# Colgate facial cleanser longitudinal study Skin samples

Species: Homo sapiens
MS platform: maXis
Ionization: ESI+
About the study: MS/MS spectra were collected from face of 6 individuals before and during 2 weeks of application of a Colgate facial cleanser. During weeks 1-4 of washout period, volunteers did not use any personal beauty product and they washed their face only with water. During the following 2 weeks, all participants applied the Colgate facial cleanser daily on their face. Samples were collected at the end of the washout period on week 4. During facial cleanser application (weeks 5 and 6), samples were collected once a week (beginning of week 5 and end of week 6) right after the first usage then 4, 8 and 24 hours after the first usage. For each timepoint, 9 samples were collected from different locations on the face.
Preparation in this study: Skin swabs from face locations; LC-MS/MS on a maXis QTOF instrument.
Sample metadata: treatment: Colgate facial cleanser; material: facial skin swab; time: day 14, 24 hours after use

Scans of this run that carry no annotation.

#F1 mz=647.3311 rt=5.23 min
strong (>30%): 230.249 231.249
medium (5-30%): 171.145 225.006 268.263 304.284 305.216 323.221 415.219 647.332

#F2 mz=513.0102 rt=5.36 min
strong (>30%): 206.982
medium (5-30%): 282.989 284.989 358.999 360.997 435.005 437.004 439.001 511.013 513.012

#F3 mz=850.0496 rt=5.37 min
strong (>30%): 808.000 850.046
medium (5-30%): 543.956 563.965 675.992 809.000
weak (<5%): 299.175 471.962 480.005 590.392

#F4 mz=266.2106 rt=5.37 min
strong (>30%): 145.098 183.134 189.161 211.113 229.077 231.214 249.191 266.213
medium (5-30%): 98.991 248.180

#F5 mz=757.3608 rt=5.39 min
strong (>30%): 577.389 578.396 659.397 757.365
medium (5-30%): 327.253 371.323 660.414 677.409 678.402 754.402

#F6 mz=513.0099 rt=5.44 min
strong (>30%): 206.981 282.990 435.005 437.001 513.009
medium (5-30%): 359.000 360.995 436.014 438.005 511.015

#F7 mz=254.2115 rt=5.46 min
strong (>30%): 254.215
medium (5-30%): 116.081 137.099 165.128 183.179 211.136 225.220 235.193 235.210 238.234

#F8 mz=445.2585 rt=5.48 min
strong (>30%): 305.270
medium (5-30%): 133.087 151.097 306.275 349.294 350.294 366.323
weak (<5%): 89.062 195.119 365.306

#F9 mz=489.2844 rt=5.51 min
strong (>30%): 349.294
medium (5-30%): 133.085 195.122 350.300 393.321
weak (<5%): 113.137 196.124 239.146 410.352 429.258

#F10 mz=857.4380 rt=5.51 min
strong (>30%): 211.137 371.275 451.228 473.213 474.211 777.495
medium (5-30%): 199.145 469.223 483.291 779.518

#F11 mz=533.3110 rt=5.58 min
strong (>30%): 393.322 437.345 454.374
medium (5-30%): 89.058 133.086 177.114 239.147 394.324 438.349 455.373

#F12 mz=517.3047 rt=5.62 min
strong (>30%): 437.345 438.349
medium (5-30%): 133.085 177.111 243.236 265.165 283.174 439.344
weak (<5%): 437.236 455.352

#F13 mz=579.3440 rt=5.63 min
strong (>30%): 481.372 498.400 499.400 503.355
medium (5-30%): 133.085 177.108 283.177 327.202 437.346 482.378

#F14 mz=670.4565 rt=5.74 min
strong (>30%): 272.221
medium (5-30%): 90.054 91.053 123.083 199.165 227.205 257.177 273.224 463.228 591.398

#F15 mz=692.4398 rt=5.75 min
strong (>30%): 217.002 296.963 341.268 342.275 421.215 543.008 619.010
medium (5-30%): 227.205 293.006 314.983

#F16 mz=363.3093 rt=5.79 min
strong (>30%): 195.121 363.308
medium (5-30%): 89.059 97.051 133.085 151.096 195.025 215.124 257.247 270.192

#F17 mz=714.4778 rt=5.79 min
strong (>30%): 272.224 363.312
medium (5-30%): 90.054 95.089 195.122 221.136 240.008 273.224 364.316 443.268

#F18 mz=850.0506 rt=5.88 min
strong (>30%): 808.005 850.049
medium (5-30%): 245.935 299.940 431.950 543.965 655.986 675.988 809.021 810.010

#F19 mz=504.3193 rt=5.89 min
strong (>30%): 407.334 424.359
medium (5-30%): 133.086 177.111 239.148 319.136 399.358 408.341 409.341 425.373

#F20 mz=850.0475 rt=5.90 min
strong (>30%): 808.003
medium (5-30%): 319.934 543.969 655.982 675.982 808.999 850.049
weak (<5%): 175.993 227.928 810.006

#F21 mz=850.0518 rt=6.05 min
strong (>30%): 808.004 850.048
medium (5-30%): 319.933 543.962 563.974 675.986 809.010
weak (<5%): 248.917 273.258 472.952

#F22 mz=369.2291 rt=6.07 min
strong (>30%): 107.070 187.032 268.268
medium (5-30%): 183.207 188.026 289.269 307.266 324.335 327.199 367.236

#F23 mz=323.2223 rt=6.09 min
strong (>30%): 97.102 101.059 109.101 113.094 123.123 135.078 185.128 213.123 249.144 290.179

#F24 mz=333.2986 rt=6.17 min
strong (>30%): 133.084 151.094
medium (5-30%): 86.105 113.132 271.164 271.273 275.190 287.197 288.215 317.246

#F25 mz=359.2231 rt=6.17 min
strong (>30%): 163.075 281.245
medium (5-30%): 135.119 164.073 231.202 269.262 279.230 296.296 297.296 357.311

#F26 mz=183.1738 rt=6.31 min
strong (>30%): 95.085 109.100 183.172
medium (5-30%): 83.083 85.100 95.050 97.105 98.100 123.117 165.169

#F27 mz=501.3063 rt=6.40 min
strong (>30%): 421.353 422.357 501.304
medium (5-30%): 133.088 177.111 239.149 312.249 319.132 423.352 439.210

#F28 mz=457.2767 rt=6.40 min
strong (>30%): 99.118 181.167 275.106 395.168 455.338
medium (5-30%): 165.087 215.124 225.167 341.263 377.317

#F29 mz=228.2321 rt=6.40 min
strong (>30%): 228.230
medium (5-30%): 107.083
weak (<5%): 125.105 144.135 151.103 192.182 209.188 226.210

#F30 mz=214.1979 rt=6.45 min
strong (>30%): 128.107 142.122 170.154 196.169
medium (5-30%): 114.091 144.100 161.121 182.155 185.133 210.184

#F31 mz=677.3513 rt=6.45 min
strong (>30%): 677.352
medium (5-30%): 97.100 101.073 133.095 155.096 177.113 557.402 597.456 598.455 675.474

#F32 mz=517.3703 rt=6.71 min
strong (>30%): 517.366
medium (5-30%): 133.085 239.149 435.362 436.363 515.253
weak (<5%): 177.109 285.265 437.363 515.379

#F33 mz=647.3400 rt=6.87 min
strong (>30%): 567.449 647.344
medium (5-30%): 527.391 568.454
weak (<5%): 133.086 177.115 285.280 371.228 528.393 569.451

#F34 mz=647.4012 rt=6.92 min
strong (>30%): 567.444 568.451
medium (5-30%): 133.087 177.111 371.228 569.451
weak (<5%): 89.060 117.090 265.162 329.298

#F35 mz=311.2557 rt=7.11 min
strong (>30%): 311.254
weak (<5%): 97.100 107.087 125.129 136.120 153.164 193.158 225.177 234.225 255.226

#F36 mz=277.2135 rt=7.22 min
strong (>30%): 277.212
medium (5-30%): 93.066 134.098 163.119 191.989 207.991 275.235
weak (<5%): 133.064

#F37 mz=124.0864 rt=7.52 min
strong (>30%): 124.087
medium (5-30%): 122.957 123.091 123.966

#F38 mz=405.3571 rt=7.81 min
strong (>30%): 89.058 111.113 133.085 195.117 196.123 349.273 371.226 403.277
medium (5-30%): 323.293 363.314

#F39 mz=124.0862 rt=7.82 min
strong (>30%): 124.085
medium (5-30%): 123.963
weak (<5%): 123.090 124.122

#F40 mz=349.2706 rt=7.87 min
strong (>30%): 349.270
medium (5-30%): 123.077 305.250 311.202 331.308 347.182 347.330
weak (<5%): 295.270 331.186

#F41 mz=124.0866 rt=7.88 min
strong (>30%): 124.087
weak (<5%): 105.952

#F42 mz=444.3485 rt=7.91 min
strong (>30%): 83.085 161.132 269.254 425.329 442.311 442.361
medium (5-30%): 168.136 262.180 357.319 441.342

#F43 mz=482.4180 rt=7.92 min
strong (>30%): 482.419
medium (5-30%): 85.023 109.101 127.070 144.097 165.162 192.139 247.089 286.172 297.298

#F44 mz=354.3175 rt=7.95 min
strong (>30%): 331.305 354.317
medium (5-30%): 103.060 113.080 117.077 139.114 177.163 265.255 319.303 332.302

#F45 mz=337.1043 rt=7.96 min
strong (>30%): 115.069 123.115 125.134 165.165 171.134 291.279 319.202 321.318 335.177 335.226

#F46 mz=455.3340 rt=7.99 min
strong (>30%): 455.336
medium (5-30%): 453.326
weak (<5%): 133.085 179.113 185.137 195.132 233.154 297.221 393.315 437.360

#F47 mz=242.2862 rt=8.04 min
strong (>30%): 242.286
medium (5-30%): 103.075 148.122 202.194 206.192 215.176 215.204
weak (<5%): 205.196

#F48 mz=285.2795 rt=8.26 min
strong (>30%): 285.276
medium (5-30%): 95.087 103.076 125.137 163.155 240.229
weak (<5%): 156.007 197.088 257.033

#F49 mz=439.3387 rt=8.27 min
strong (>30%): 439.342
medium (5-30%): 217.193 423.366 437.203
weak (<5%): 163.143 202.172 211.093 299.243 339.237 437.340

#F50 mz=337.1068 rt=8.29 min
strong (>30%): 298.316 335.221
medium (5-30%): 111.116 194.105 200.144 256.260 301.155 319.336 335.191

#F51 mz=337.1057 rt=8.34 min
strong (>30%): 337.101
medium (5-30%): 111.114 175.149 218.145 268.256 319.277 335.177
weak (<5%): 277.172

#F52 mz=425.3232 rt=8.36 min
strong (>30%): 226.216 425.324
medium (5-30%): 109.103 113.063 121.106 135.120 179.179 323.296 407.366 423.370

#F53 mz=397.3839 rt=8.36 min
strong (>30%): 217.191 395.374 397.379
medium (5-30%): 113.128 123.114 161.130 201.172 216.186 257.226 296.291

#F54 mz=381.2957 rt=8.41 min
strong (>30%): 381.298
medium (5-30%): 132.108 287.264 293.177 364.292 379.173
weak (<5%): 343.220 353.188

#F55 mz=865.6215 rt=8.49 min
strong (>30%): 863.596 865.623
medium (5-30%): 175.100 235.170 245.189 413.272 475.370 477.350 495.301 614.123

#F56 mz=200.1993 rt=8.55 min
strong (>30%): 200.198
medium (5-30%): 84.935 102.091 159.941 175.938

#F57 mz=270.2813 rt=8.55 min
strong (>30%): 270.278
medium (5-30%): 95.082 109.103 211.131 243.232
weak (<5%): 163.152

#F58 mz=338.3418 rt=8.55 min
strong (>30%): 338.338
medium (5-30%): 97.098 111.076 254.296 279.161 291.191 303.300 318.108 319.153 321.319

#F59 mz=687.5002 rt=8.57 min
strong (>30%): 687.502
weak (<5%): 117.090 163.118 206.994 228.209 279.133 333.163 671.436 685.475 685.528

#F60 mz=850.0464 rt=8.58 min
strong (>30%): 807.999 850.045
medium (5-30%): 177.000 342.961 359.943 563.968 675.961 693.999 809.004 847.550

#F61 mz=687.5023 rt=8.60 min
strong (>30%): 687.501
medium (5-30%): 87.045 200.123 233.173
weak (<5%): 159.075 203.132 221.128 272.179 411.362 429.269

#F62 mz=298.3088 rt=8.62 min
strong (>30%): 298.306
medium (5-30%): 85.097 225.226 251.243 254.096 296.285
weak (<5%): 81.070 139.117 149.131 280.292

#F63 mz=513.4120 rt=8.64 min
strong (>30%): 513.408
medium (5-30%): 511.390
weak (<5%): 97.098 151.072 221.122 241.074 246.843 274.179 350.173 465.363

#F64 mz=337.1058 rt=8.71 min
strong (>30%): 183.202 290.208 296.293 337.104
medium (5-30%): 81.066 125.131 267.272 303.302 319.336 321.314

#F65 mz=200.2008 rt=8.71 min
strong (>30%): 200.199
medium (5-30%): 109.096 184.088

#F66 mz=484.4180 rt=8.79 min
strong (>30%): 124.080 149.135 153.090 163.154 189.169 219.120 247.206 270.237 369.301 481.378

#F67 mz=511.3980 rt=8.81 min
strong (>30%): 142.937 511.394
medium (5-30%): 85.098 117.090 193.129 251.174 283.203 417.339 467.349 494.451

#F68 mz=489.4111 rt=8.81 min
strong (>30%): 171.137
medium (5-30%): 107.081 191.173 227.201 228.216 235.133 239.156 303.210 487.319 487.384

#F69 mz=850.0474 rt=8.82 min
strong (>30%): 808.002 850.045
medium (5-30%): 675.984 809.014
weak (<5%): 299.927 319.936 339.942 543.960 694.001 810.013

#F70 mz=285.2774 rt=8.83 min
strong (>30%): 188.173 257.260 285.275
medium (5-30%): 151.075 183.106 209.107 237.242 241.238 245.871 275.266

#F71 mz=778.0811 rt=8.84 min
strong (>30%): 693.996
medium (5-30%): 213.126 255.231 291.219 561.972 694.999 736.039 775.544 775.604 778.090

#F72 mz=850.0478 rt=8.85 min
strong (>30%): 808.005 850.053
medium (5-30%): 675.986 809.015
weak (<5%): 246.919 299.927 543.968 563.969 655.985 847.609

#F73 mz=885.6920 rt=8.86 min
strong (>30%): 113.131 171.172 229.217 230.224 287.257
medium (5-30%): 117.092 231.168 233.179 291.214 844.033

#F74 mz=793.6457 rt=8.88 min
strong (>30%): 145.122 175.130 289.235
medium (5-30%): 87.044 117.091 135.098 146.123 217.181 233.170 291.218

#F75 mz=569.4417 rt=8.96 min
strong (>30%): 569.434
medium (5-30%): 113.092 116.074 123.118 157.119 265.277 267.193 307.251 552.497 567.403

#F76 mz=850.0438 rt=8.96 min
strong (>30%): 808.005 850.055
medium (5-30%): 281.249 543.969 563.973 675.993 809.005 846.610 847.606
weak (<5%): 655.982

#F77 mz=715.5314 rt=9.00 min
strong (>30%): 715.526
medium (5-30%): 203.126 291.219
weak (<5%): 115.117 133.098 145.085 176.132 234.172 261.177 713.507

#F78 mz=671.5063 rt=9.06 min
strong (>30%): 671.506
weak (<5%): 123.079 155.115 175.132 177.101 255.230 282.221 312.286 471.408 551.444

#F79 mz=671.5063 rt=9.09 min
strong (>30%): 671.509
medium (5-30%): 117.086 141.161 144.112 265.167 302.908 309.239 372.087 425.337 652.520

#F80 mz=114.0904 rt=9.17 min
strong (>30%): 114.091
medium (5-30%): 97.068

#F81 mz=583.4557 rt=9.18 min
strong (>30%): 583.456
medium (5-30%): 283.268
weak (<5%): 101.057 133.085 147.104 268.267 280.268 281.271 311.256 373.250

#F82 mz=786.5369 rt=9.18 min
strong (>30%): 124.088 663.459
medium (5-30%): 125.082 439.203 495.272 496.271 551.331 607.394 783.568 784.556

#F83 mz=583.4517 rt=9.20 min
strong (>30%): 583.450
medium (5-30%): 161.131 175.130 229.151 311.245 313.273 327.230 397.381 547.482 580.453

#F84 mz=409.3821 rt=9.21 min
strong (>30%): 409.379
medium (5-30%): 107.087 109.098 137.131 175.146 187.149 191.186 271.238 327.305 339.304

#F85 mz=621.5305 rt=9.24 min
strong (>30%): 197.228 255.272 313.310 621.536
medium (5-30%): 117.089 127.151 233.176 234.180 269.251 314.314

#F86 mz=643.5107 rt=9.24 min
strong (>30%): 641.495 643.504
medium (5-30%): 175.138
weak (<5%): 124.082 129.095 152.880 173.153 233.173 281.296 349.250

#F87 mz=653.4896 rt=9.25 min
strong (>30%): 173.155 653.493
medium (5-30%): 115.112 117.073 124.083 190.097 203.168 264.189 419.230 651.494

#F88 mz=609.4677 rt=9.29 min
strong (>30%): 609.468
medium (5-30%): 99.083 117.088 127.076 189.170 226.868 309.294 311.251 322.247 589.444

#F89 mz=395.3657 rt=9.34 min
strong (>30%): 395.364
medium (5-30%): 93.070 124.090 201.162 241.142 276.999 289.281 314.163 327.296 393.196

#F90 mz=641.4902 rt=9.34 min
strong (>30%): 641.496
medium (5-30%): 147.105 177.151 335.272 639.508
weak (<5%): 219.213 295.259 309.192 483.387 627.191

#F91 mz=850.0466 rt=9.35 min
strong (>30%): 808.005
medium (5-30%): 115.074 117.092 173.156 175.134 231.197 233.176 291.216 675.990 809.011

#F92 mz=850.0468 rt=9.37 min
strong (>30%): 807.997 850.047
medium (5-30%): 117.091 173.153 175.134 231.198 233.178 291.220 675.983 809.002

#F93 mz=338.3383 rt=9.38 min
strong (>30%): 338.339
medium (5-30%): 124.045 125.131 153.093 156.126 282.279 295.218 303.279 319.258

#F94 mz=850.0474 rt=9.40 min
strong (>30%): 807.998
medium (5-30%): 115.110 117.091 173.151 227.201 233.174 255.234 675.976 808.999 850.047

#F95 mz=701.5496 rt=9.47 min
strong (>30%): 699.540 701.549
medium (5-30%): 215.144 233.178 272.171 283.261 469.237 699.671
weak (<5%): 173.154 576.498

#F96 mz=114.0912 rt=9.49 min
strong (>30%): 114.087
medium (5-30%): 114.029
weak (<5%): 114.364

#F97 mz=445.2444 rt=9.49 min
strong (>30%): 443.299 443.334 445.245
medium (5-30%): 163.075 207.133 219.857 277.207 278.166 369.369 426.301

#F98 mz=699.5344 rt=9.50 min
strong (>30%): 699.541
weak (<5%): 89.060 197.230 227.201 269.243 283.259 367.275 696.595 697.549 697.606

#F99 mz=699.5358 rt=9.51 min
strong (>30%): 699.538
medium (5-30%): 283.257 301.225
weak (<5%): 227.197 293.283 336.240 346.313 696.585 697.507 697.580

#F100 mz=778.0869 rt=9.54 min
strong (>30%): 693.989 778.089
medium (5-30%): 227.196 281.250 297.283 317.936 449.963 561.971 695.006 736.038
